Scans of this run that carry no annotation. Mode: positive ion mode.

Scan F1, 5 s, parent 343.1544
59.0635; 50 | 88.1106; 54 | 105.0347; 42 | 163.0740; 278 | 256.1609; 79 | 285.1693; 44 | 301.1396; 124 | 302.1408; 999 | 325.2111; 47 | 327.0184; 57 | 327.0735; 125 | 343.1569; 112

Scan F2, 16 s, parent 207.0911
59.0584; 364 | 105.0748; 277 | 106.0659; 418 | 122.0886; 224 | 124.0833; 301 | 124.9362; 227 | 147.1128; 246 | 148.1099; 493 | 151.0253; 831 | 165.0686; 955 | 165.0993; 999 | 165.9651; 479 | 189.0859; 279 | 190.1086; 373

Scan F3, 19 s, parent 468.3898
89.0587; 57 | 133.0839; 92 | 177.1096; 41 | 283.1713; 488 | 451.3564; 165 | 468.3830; 999

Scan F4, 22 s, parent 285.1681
104.9911; 42 | 120.9646; 469 | 186.9927; 54 | 202.9663; 999 | 203.0632; 65 | 285.1645; 316

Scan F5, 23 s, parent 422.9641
104.9920; 216 | 177.0097; 46 | 186.9946; 335 | 258.9568; 97 | 258.9999; 22 | 259.0257; 20 | 259.0916; 60 | 259.1293; 42 | 299.1140; 20 | 340.9612; 30 | 341.0195; 58 | 341.1347; 35 | 341.1813; 20 | 422.9629; 999

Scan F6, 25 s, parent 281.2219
81.0723; 37 | 122.0321; 22 | 123.1160; 138 | 142.0849; 30 | 149.0228; 213 | 150.0267; 316 | 151.0281; 416 | 180.1415; 18 | 205.0869; 21 | 206.0915; 25 | 207.0901; 81 | 208.1346; 256 | 221.1155; 19 | 281.2229; 999

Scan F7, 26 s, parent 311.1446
144.9257; 170 | 181.0861; 202 | 193.0876; 156 | 209.1173; 999 | 221.1166; 201 | 229.0775; 170 | 229.1434; 478 | 237.1119; 901 | 251.1247; 182 | 255.1237; 335 | 276.1982; 223 | 279.1596; 224 | 293.1738; 197 | 294.2042; 382

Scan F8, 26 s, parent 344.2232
88.1132; 107 | 98.9849; 94 | 133.0879; 81 | 251.0024; 114 | 262.9805; 81 | 277.1836; 70 | 289.1738; 178 | 291.1897; 92 | 303.1537; 112 | 309.2005; 170 | 327.0050; 157 | 327.0782; 999 | 327.2019; 419 | 329.1906; 183

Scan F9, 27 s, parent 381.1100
102.1281; 999 | 103.1307; 410 | 229.0089; 211 | 233.0403; 225 | 237.1059; 191 | 252.0473; 221 | 299.0096; 553 | 299.1188; 343 | 299.1461; 201 | 299.1688; 215 | 307.1387; 204 | 321.0914; 494 | 363.1716; 266 | 363.2550; 262

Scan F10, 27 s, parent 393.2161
59.0621; 31 | 149.0246; 98 | 150.0255; 56 | 205.0844; 37 | 206.0856; 34 | 279.1688; 29 | 280.1597; 64 | 295.1506; 40 | 311.1354; 76 | 311.1795; 27 | 344.2136; 28 | 375.2123; 41 | 376.2563; 385 | 393.2135; 999

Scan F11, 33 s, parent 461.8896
88.1133; 555 | 119.0860; 518 | 341.0236; 999 | 376.2484; 434 | 377.2757; 362 | 388.1901; 441 | 416.2263; 533 | 417.2169; 953 | 427.1955; 463 | 429.0903; 541 | 445.0906; 315 | 445.1214; 905 | 445.2259; 866 | 445.2817; 472

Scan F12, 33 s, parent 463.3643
88.1127; 634 | 376.2595; 135 | 463.3635; 999

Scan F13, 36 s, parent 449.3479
74.0982; 138 | 376.2584; 103 | 432.2061; 10 | 449.3490; 999

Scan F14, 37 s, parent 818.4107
119.0869; 100 | 281.1395; 56 | 387.1812; 261 | 404.2064; 171 | 415.2142; 999 | 432.2367; 684 | 818.4152; 492

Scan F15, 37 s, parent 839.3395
425.1357; 61 | 453.1685; 210 | 463.3654; 803 | 464.3687; 999 | 839.3456; 52

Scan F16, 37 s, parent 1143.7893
376.2602; 567 | 393.2865; 999 | 751.5136; 375 | 768.5389; 781 | 1143.7960; 272

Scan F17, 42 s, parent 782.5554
376.2593; 760 | 390.2753; 999 | 393.2855; 425 | 407.3022; 580 | 765.5284; 180 | 782.5551; 602

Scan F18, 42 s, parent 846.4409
119.0850; 81 | 281.1371; 57 | 415.2114; 999 | 432.2386; 467 | 846.4444; 346

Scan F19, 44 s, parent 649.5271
212.2352; 69 | 230.2439; 41 | 274.2730; 999 | 337.1016; 40 | 632.3974; 113 | 649.5235; 781

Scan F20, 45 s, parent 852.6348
437.1942; 627 | 438.1957; 675 | 439.1953; 40 | 463.3572; 77 | 477.3792; 999 | 852.6439; 91

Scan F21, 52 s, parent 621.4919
230.2471; 846 | 231.2513; 47 | 343.2265; 114 | 559.2064; 40 | 621.4958; 999

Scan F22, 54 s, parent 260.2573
98.9754; 999 | 140.0005; 311 | 158.9955; 274 | 159.0319; 309 | 200.0216; 94 | 200.0589; 151 | 211.1697; 117 | 219.0533; 46 | 243.1949; 93 | 260.2588; 448

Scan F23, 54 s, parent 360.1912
105.0334; 183 | 163.0750; 999 | 343.1541; 212

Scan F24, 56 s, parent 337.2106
59.0630; 688 | 216.9490; 28 | 279.0849; 28 | 337.2143; 999

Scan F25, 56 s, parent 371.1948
59.0622; 932 | 213.1582; 43 | 268.2642; 570 | 275.2781; 101 | 353.2581; 88 | 354.2695; 55 | 371.1942; 999

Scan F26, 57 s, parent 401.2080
59.0624; 543 | 88.1127; 240 | 89.0737; 22 | 89.1145; 82 | 239.1285; 28 | 318.1467; 23 | 334.2531; 34 | 392.7565; 26 | 401.2080; 999

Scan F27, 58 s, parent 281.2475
123.0334; 44 | 149.0226; 471 | 150.0258; 645 | 151.0267; 999 | 206.0892; 81 | 207.0930; 137 | 263.2356; 43 | 281.2457; 134

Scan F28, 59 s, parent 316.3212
245.2261; 68 | 249.1825; 57 | 253.2556; 52 | 263.2362; 132 | 267.1972; 75 | 281.2468; 999 | 299.2187; 62 | 299.2572; 426 | 316.3222; 457

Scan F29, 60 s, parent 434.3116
59.0619; 125 | 88.1100; 51 | 265.1696; 50 | 268.1728; 29 | 333.1446; 32 | 340.2862; 57 | 374.2388; 109 | 374.2597; 60 | 399.1834; 27 | 399.2285; 27 | 399.2454; 27 | 399.2654; 53 | 417.2223; 36 | 434.3113; 999

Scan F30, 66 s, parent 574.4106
149.0225; 76 | 205.0848; 55 | 274.2736; 79 | 279.1589; 183 | 296.2557; 999 | 301.1419; 51 | 574.4056; 204

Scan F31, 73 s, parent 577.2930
59.0626; 62 | 177.1159; 11 | 277.2143; 11 | 279.1581; 12 | 280.1686; 11 | 301.1396; 12 | 388.2846; 15 | 456.9380; 11 | 516.9774; 12 | 517.2374; 12 | 532.1913; 13 | 534.2285; 18 | 560.3875; 72 | 577.2910; 999

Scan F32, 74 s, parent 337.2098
59.0627; 999 | 337.2128; 728

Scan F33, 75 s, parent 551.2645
59.0630; 63 | 119.0856; 31 | 120.0868; 19 | 272.2552; 20 | 273.2663; 27 | 399.1753; 7 | 400.1862; 8 | 431.2378; 7 | 534.2585; 102 | 534.2934; 14 | 542.8798; 16 | 551.2693; 999

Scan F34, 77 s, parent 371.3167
59.0628; 999 | 111.0434; 56 | 129.0543; 91 | 147.0661; 46 | 268.9762; 46 | 322.2425; 42 | 353.2633; 41 | 353.2984; 148 | 354.2638; 72 | 354.2950; 52 | 355.1012; 61 | 371.3136; 544

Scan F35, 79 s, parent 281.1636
121.0271; 40 | 122.0313; 40 | 149.0225; 569 | 150.0260; 831 | 151.0277; 999 | 206.0890; 67 | 207.0912; 176 | 281.1652; 334

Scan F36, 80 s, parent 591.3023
59.0634; 58 | 133.0835; 22 | 247.2049; 25 | 248.2089; 29 | 291.2275; 27 | 292.2334; 28 | 313.1669; 20 | 442.3295; 20 | 447.2649; 25 | 448.2662; 70 | 533.3383; 70 | 533.3633; 40 | 574.4075; 382 | 591.3111; 999

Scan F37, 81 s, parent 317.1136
84.0787; 27 | 121.1045; 111 | 137.1264; 26 | 196.9401; 94 | 255.2302; 48 | 256.9648; 523 | 264.2398; 49 | 267.2528; 37 | 268.1957; 37 | 282.2441; 119 | 300.1675; 78 | 300.2533; 26 | 300.2657; 90 | 317.1156; 999

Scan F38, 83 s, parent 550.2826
88.1127; 25 | 119.0833; 127 | 164.0128; 76 | 265.1147; 35 | 272.2979; 102 | 387.2835; 180 | 409.2735; 152 | 507.2135; 36 | 507.2423; 142 | 507.2592; 66 | 515.3917; 24 | 533.2519; 489 | 533.2768; 55 | 550.2902; 999

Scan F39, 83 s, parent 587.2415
59.0617; 91 | 184.0709; 10 | 335.2547; 10 | 390.2095; 15 | 390.2346; 37 | 390.2443; 45 | 391.2368; 26 | 392.2467; 60 | 423.1733; 8 | 450.3126; 8 | 570.3949; 113 | 587.2391; 999

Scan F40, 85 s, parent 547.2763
59.0626; 148 | 133.0875; 42 | 184.0704; 139 | 185.0746; 40 | 247.2050; 58 | 269.2088; 60 | 292.2324; 50 | 316.1902; 31 | 383.1491; 80 | 404.2426; 44 | 530.2026; 61 | 530.2703; 91 | 530.3753; 445 | 547.2792; 999

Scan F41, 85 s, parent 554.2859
184.0741; 66 | 413.2699; 760 | 496.3414; 193 | 554.2909; 999

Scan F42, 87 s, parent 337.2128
59.0629; 999 | 337.2100; 685

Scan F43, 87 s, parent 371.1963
59.0630; 728 | 89.1156; 41 | 121.0637; 45 | 129.0560; 65 | 227.1239; 58 | 228.1269; 169 | 251.1808; 53 | 282.2881; 70 | 321.2706; 64 | 334.7709; 57 | 336.2996; 53 | 353.2691; 41 | 353.2928; 72 | 371.1967; 999

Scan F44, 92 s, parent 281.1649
149.0221; 543 | 150.0256; 811 | 151.0273; 999 | 205.0830; 53 | 206.0893; 102 | 207.0914; 139 | 281.1647; 240

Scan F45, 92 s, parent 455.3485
59.0619; 157 | 253.1891; 62 | 283.2738; 54 | 313.2642; 66 | 313.2801; 59 | 314.2765; 999 | 394.2290; 60 | 395.0926; 60 | 397.2985; 51 | 397.3158; 218 | 414.3269; 132 | 437.2783; 164 | 437.3014; 90 | 455.3526; 715

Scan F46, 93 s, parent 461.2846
59.0624; 999 | 89.0552; 71 | 151.0930; 92 | 269.1366; 62 | 347.3185; 420 | 376.2814; 146 | 384.3115; 74 | 401.2393; 226 | 401.2492; 376 | 444.3077; 831 | 444.3363; 79

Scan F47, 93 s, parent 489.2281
59.0638; 721 | 88.1173; 417 | 89.0645; 186 | 105.0689; 897 | 119.0462; 485 | 211.0922; 143 | 249.1160; 701 | 392.3366; 342 | 392.3534; 999 | 407.1927; 100 | 429.1112; 102 | 431.2263; 410 | 472.3395; 215 | 489.2225; 632

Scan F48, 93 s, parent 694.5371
579.5334; 999

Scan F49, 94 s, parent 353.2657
293.1764; 999 | 353.2619; 301

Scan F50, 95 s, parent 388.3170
59.0624; 345 | 111.0426; 111 | 129.0546; 163 | 259.1937; 100 | 303.2679; 67 | 306.2542; 81 | 307.2235; 253 | 339.2559; 127 | 353.3008; 366 | 371.2177; 148 | 371.2328; 73 | 371.2747; 179 | 371.3168; 679 | 388.3139; 999

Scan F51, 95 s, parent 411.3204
59.0617; 280 | 293.1815; 464 | 309.1509; 29 | 351.2062; 58 | 351.2278; 100 | 352.2181; 117 | 361.2989; 39 | 361.3177; 47 | 375.3152; 36 | 393.2558; 99 | 393.2824; 66 | 393.3414; 74 | 393.3674; 33 | 411.3219; 999

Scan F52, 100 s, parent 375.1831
59.0643; 23 | 97.0742; 17 | 293.1768; 364 | 294.2283; 15 | 308.2614; 23 | 315.1730; 57 | 334.2024; 40 | 340.2384; 22 | 340.2983; 65 | 358.2833; 58 | 375.1829; 999

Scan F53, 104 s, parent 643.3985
59.0624; 43 | 301.1476; 56 | 349.2135; 40 | 349.2385; 30 | 365.1375; 374 | 365.1933; 46 | 365.2086; 31 | 365.2498; 82 | 583.1665; 39 | 584.2748; 39 | 602.3634; 247 | 602.3862; 111 | 608.4438; 53 | 643.3947; 999

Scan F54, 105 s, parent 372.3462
59.0623; 65 | 149.1368; 36 | 283.2626; 788 | 287.2383; 35 | 305.2454; 112 | 323.2587; 87 | 337.2690; 60 | 337.3020; 45 | 355.1065; 105 | 355.1851; 44 | 355.2912; 162 | 372.3462; 999

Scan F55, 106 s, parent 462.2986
149.1352; 55 | 301.2161; 999 | 318.2437; 82 | 319.2310; 226 | 341.0190; 51 | 343.1920; 231 | 402.2297; 116 | 427.3084; 54 | 444.2932; 58 | 445.1253; 57 | 445.2928; 141 | 462.3026; 520

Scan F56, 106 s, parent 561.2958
59.0621; 79 | 283.1060; 54 | 343.2023; 59 | 501.1779; 999 | 518.2709; 42 | 543.3799; 43 | 544.3875; 85 | 561.2921; 348

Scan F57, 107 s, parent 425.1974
89.0603; 19 | 133.0850; 23 | 134.0881; 10 | 149.0211; 11 | 155.0099; 12 | 239.1487; 55 | 240.1518; 40 | 343.1908; 11 | 365.1755; 20 | 383.1790; 11 | 407.3441; 26 | 408.2635; 52 | 408.3379; 246 | 425.1987; 999

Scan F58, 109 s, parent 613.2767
301.1395; 195 | 335.1254; 999 | 335.2572; 53 | 349.2106; 45 | 613.2728; 400

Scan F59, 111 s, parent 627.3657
301.1374; 61 | 349.2084; 999 | 627.3660; 320

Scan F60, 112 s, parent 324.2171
57.0740; 34 | 113.0588; 39 | 149.0225; 443 | 181.0596; 31 | 205.0875; 187 | 223.1030; 47 | 241.1181; 44 | 279.0833; 29 | 279.1584; 350 | 282.1726; 50 | 289.1591; 65 | 307.2094; 37 | 307.2577; 42 | 324.2150; 999

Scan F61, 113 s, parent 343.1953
59.0618; 18 | 139.0018; 18 | 163.0727; 53 | 179.0833; 21 | 207.0783; 19 | 223.1092; 17 | 283.2662; 45 | 284.2657; 301 | 301.1443; 57 | 302.1461; 207 | 325.1564; 42 | 325.2742; 23 | 327.0830; 21 | 343.1935; 999

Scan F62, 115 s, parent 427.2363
293.1788; 999 | 367.2166; 179 | 427.2396; 761

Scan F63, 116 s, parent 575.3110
59.0632; 67 | 149.0225; 401 | 150.0251; 121 | 205.0857; 210 | 206.0895; 151 | 279.1585; 439 | 280.1622; 526 | 296.1808; 28 | 297.1924; 24 | 297.2363; 114 | 515.3246; 21 | 575.3110; 999

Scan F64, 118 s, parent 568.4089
184.0722; 101 | 492.3457; 62 | 510.3555; 999 | 568.4118; 160

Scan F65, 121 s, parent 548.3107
119.0862; 191 | 133.0645; 83 | 242.2516; 51 | 263.1265; 50 | 270.2476; 123 | 397.1966; 98 | 489.2377; 98 | 531.2757; 999 | 548.3082; 997

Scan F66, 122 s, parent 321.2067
149.0229; 999 | 191.0682; 49 | 209.0834; 89 | 238.1538; 162 | 262.9832; 51 | 279.2215; 53 | 304.2899; 41 | 321.2029; 271

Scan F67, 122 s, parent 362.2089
119.0843; 244 | 163.1443; 196 | 201.1473; 228 | 232.0749; 213 | 250.0858; 218 | 269.3072; 183 | 295.2314; 324 | 302.1431; 156 | 309.2451; 265 | 327.2283; 173 | 327.2495; 999 | 327.2885; 336 | 345.2664; 750 | 345.3054; 220

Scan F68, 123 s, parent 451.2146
59.0665; 30 | 88.1145; 15 | 173.0752; 28 | 173.1220; 17 | 335.2675; 20 | 359.2122; 17 | 369.2038; 25 | 393.2125; 39 | 415.3622; 13 | 433.2750; 18 | 433.3232; 14 | 433.3418; 18 | 434.2957; 18 | 451.2124; 999

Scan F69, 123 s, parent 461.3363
59.0627; 677 | 327.2108; 35 | 417.2326; 34 | 418.2415; 108 | 426.3385; 40 | 461.3371; 999

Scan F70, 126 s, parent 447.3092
95.0852; 57 | 207.2128; 44 | 303.2317; 999 | 321.2429; 161 | 373.2105; 59 | 374.3133; 42 | 447.3071; 704

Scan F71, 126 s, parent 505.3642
59.0624; 105 | 103.0914; 5 | 368.1953; 10 | 371.1883; 12 | 447.2531; 7 | 470.3554; 22 | 503.7603; 6 | 505.3639; 999

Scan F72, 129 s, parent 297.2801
121.0286; 44 | 149.0228; 925 | 150.0256; 999 | 205.0872; 74 | 206.0886; 241 | 280.1601; 358 | 297.2758; 60

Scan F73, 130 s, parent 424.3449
89.0601; 147 | 133.0860; 311 | 149.0233; 195 | 195.1249; 94 | 237.1447; 112 | 239.1480; 999 | 315.2601; 214 | 323.2394; 96 | 383.2474; 170 | 389.2686; 169 | 389.3091; 136 | 406.3139; 227 | 407.3203; 815 | 407.3460; 269

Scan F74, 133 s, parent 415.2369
295.1946; 999 | 355.2148; 182 | 355.2479; 72

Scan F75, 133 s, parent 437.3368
59.0635; 44 | 295.1950; 999 | 336.2231; 114 | 355.2167; 122 | 377.1965; 552 | 396.2805; 44

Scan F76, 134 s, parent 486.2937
80.9481; 34 | 176.9946; 26 | 325.3257; 60 | 401.2668; 297 | 425.2545; 22 | 426.3303; 22 | 428.2856; 138 | 428.3862; 57 | 433.3742; 34 | 443.2507; 379 | 443.2907; 26 | 451.3801; 46 | 469.4091; 19 | 486.2949; 999

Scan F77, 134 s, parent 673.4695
295.1934; 44 | 296.1988; 71 | 297.1965; 36 | 343.1934; 470 | 355.2109; 20 | 417.2297; 159 | 489.3592; 25 | 490.3629; 67 | 552.4426; 63 | 553.4436; 129 | 612.4521; 33 | 613.4700; 65 | 614.3516; 70 | 673.4635; 999

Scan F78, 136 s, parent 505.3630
59.0624; 112 | 226.9945; 6 | 342.3067; 10 | 370.2196; 14 | 411.2860; 9 | 445.2397; 6 | 445.2663; 6 | 445.2979; 17 | 462.2662; 17 | 470.3497; 8 | 505.3604; 999

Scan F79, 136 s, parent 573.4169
261.0461; 19 | 317.1814; 9 | 453.1827; 179 | 513.2128; 12 | 513.2825; 8 | 513.3080; 9 | 573.4139; 999

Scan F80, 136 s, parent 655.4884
279.2171; 144 | 301.1438; 96 | 301.2107; 999 | 377.2650; 576 | 399.2492; 106 | 535.4577; 342 | 553.4668; 51 | 554.4383; 45 | 595.3965; 55 | 595.5052; 347 | 655.4884; 837

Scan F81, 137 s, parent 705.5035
301.2108; 398 | 427.2819; 999 | 664.3814; 72 | 705.5049; 771

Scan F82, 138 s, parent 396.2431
269.2262; 68 | 287.2348; 108 | 295.1935; 999 | 336.2221; 43 | 355.2159; 106 | 379.2830; 167

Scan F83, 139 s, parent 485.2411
59.0617; 207 | 80.9504; 235 | 184.0764; 94 | 324.3251; 770 | 365.2581; 66 | 369.2260; 66 | 425.2848; 142 | 427.2837; 999 | 427.3670; 107 | 427.3887; 576 | 444.2897; 73 | 467.3796; 187 | 468.3220; 56 | 468.3623; 299

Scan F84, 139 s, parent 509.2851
427.2798; 999 | 468.1565; 68 | 492.2961; 121 | 509.2888; 328

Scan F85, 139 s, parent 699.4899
369.2111; 278 | 443.2475; 170 | 601.5130; 18 | 639.4400; 52 | 639.4714; 21 | 655.4488; 15 | 681.4030; 13 | 682.5011; 21 | 697.2457; 16 | 699.4824; 999

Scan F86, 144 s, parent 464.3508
59.0628; 94 | 88.1139; 44 | 171.1385; 122 | 292.2969; 57 | 303.2337; 572 | 321.2411; 243 | 403.2076; 169 | 404.2148; 999 | 423.3449; 48 | 429.3032; 85 | 447.1234; 62 | 447.3145; 54 | 447.3688; 74

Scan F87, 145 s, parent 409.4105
149.0222; 70 | 150.0250; 37 | 195.1229; 54 | 196.1287; 39 | 222.1755; 52 | 250.1780; 50 | 251.1808; 62 | 308.1971; 87 | 327.2261; 445 | 374.2424; 55 | 392.2583; 70 | 392.2922; 58 | 392.3414; 129 | 409.4146; 999

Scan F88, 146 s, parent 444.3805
59.0624; 289 | 185.1191; 67 | 322.2197; 55 | 323.2053; 63 | 324.2089; 136 | 337.1889; 45 | 384.2432; 116 | 395.3152; 53 | 403.2133; 328 | 409.3253; 81 | 409.3555; 76 | 427.3516; 47 | 427.3739; 59 | 444.3799; 999

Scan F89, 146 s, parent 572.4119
146.9803; 30 | 290.2797; 26 | 299.1490; 82 | 311.2945; 30 | 327.1744; 36 | 397.2946; 58 | 425.3253; 544 | 458.2182; 23 | 512.2289; 39 | 513.2927; 314 | 514.2820; 156 | 555.3901; 34 | 570.5037; 39 | 572.4106; 999

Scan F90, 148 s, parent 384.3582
59.0621; 999 | 81.0726; 167 | 123.1206; 178 | 296.2964; 234 | 302.1415; 333 | 324.2221; 223 | 324.3301; 178 | 331.3041; 135 | 349.2980; 315 | 349.3133; 763 | 366.3521; 166 | 367.2661; 178 | 367.3070; 338 | 367.3240; 393

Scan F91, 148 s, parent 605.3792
301.1413; 558 | 321.2104; 245 | 322.2131; 310 | 323.2148; 233 | 327.2253; 999 | 544.1848; 59

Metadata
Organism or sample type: Mus musculus
Study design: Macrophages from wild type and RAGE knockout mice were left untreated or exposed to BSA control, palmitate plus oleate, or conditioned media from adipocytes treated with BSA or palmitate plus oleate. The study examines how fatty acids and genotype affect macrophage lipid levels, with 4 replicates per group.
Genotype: wild type
Material: macrophages
Method: QTOF positive mode
Treatment: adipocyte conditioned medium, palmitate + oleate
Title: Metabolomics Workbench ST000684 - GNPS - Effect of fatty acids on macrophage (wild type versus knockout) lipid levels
